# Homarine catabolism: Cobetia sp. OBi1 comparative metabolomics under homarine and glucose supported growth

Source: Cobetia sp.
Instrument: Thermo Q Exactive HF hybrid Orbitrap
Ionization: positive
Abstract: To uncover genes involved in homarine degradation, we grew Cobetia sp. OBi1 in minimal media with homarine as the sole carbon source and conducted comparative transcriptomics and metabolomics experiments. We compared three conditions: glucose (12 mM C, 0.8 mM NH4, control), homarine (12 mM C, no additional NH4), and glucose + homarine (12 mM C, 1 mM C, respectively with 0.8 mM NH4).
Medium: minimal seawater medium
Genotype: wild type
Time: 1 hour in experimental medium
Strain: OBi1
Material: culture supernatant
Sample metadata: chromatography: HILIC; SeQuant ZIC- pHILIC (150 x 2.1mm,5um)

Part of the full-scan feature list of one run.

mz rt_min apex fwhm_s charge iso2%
141.139 1.97 6.1e4 21 - -
192.160 1.97 6.0e4 9 - -
121.029 1.97 5.6e4 10 - -
234.051 1.97 5.3e4 5 - -
288.290 1.97 5.0e4 19 - -
185.071 1.97 4.8e4 8 - -
213.037 1.97 4.7e4 8 - -
174.092 1.97 3.8e4 17 - -
140.082 1.97 3.7e4 7 - -
371.327 1.97 3.6e4 5 - -
152.107 1.99 1.4e5 17 - -
209.139 1.99 1.4e5 5 - -
251.082 1.99 1.2e5 21 - -
182.060 1.99 8.9e4 13 - -
217.061 1.99 6.7e4 7 - -
93.045 1.99 4.4e4 12 - -
141.114 1.99 3.8e4 6 - -
223.144 1.99 2.6e4 8 - -
143.107 2.00 1.5e5 8 - -
229.155 2.00 8.9e4 12 - -
121.086 2.00 6.5e4 4 - -
436.343 2.00 4.8e4 18 - -
118.123 2.00 4.0e4 12 - -
195.088 2.00 4.0e4 5 - -
313.997 2.00 3.3e4 10 - -
130.065 2.02 1.1e5 11 - -
151.092 2.02 1.1e5 10 - -
85.066 2.02 7.8e4 11 - -
220.155 2.02 6.6e4 7 - -
152.144 2.02 4.8e4 8 - -
343.296 2.03 1.0e5 24 - -
231.048 2.03 6.3e4 15 - -
93.071 2.03 5.3e4 26 - -
242.176 2.03 5.1e4 12 - -
233.056 2.03 4.8e4 16 - -
130.123 2.03 4.7e4 8 - -
186.149 2.05 1.3e5 15 - -
111.045 2.05 1.3e5 7 - -
464.374 2.05 9.1e4 17 - -
397.167 2.05 7.1e4 10 - -
